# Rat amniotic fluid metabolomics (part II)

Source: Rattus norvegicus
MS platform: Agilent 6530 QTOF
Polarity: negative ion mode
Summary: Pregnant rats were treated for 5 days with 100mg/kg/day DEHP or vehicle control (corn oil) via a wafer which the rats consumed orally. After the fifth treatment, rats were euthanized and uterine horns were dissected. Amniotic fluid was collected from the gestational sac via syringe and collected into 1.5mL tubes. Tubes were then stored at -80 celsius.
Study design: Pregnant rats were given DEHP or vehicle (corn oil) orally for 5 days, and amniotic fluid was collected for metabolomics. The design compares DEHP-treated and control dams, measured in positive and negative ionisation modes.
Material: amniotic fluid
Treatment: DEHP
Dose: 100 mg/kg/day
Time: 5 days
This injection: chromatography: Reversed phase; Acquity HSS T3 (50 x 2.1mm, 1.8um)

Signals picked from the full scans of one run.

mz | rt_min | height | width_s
284.878 | 27.64 | 5.2e3 | 73
859.692 | 27.80 | 8.7e3 | 11
119.036 | 27.85 | 9.0e3 | 3
119.036 | 28.08 | 1.8e4 | 2
982.991 | 28.08 | 1.8e4 | 2
955.971 | 28.12 | 2.7e4 | 3
966.001 | 28.12 | 1.5e4 | 3
982.992 | 28.54 | 2.7e4 | 5
982.992 | 28.76 | 4.5e4 | 7
119.036 | 28.78 | 5.1e4 | 3
983.994 | 28.78 | 9.3e3 | 7
218.961 | 28.79 | 1.3e4 | 3
982.992 | 28.86 | 2.0e4 | 2
780.582 | 29.26 | 9.7e3 | 9
982.991 | 29.49 | 1.1e4 | 3
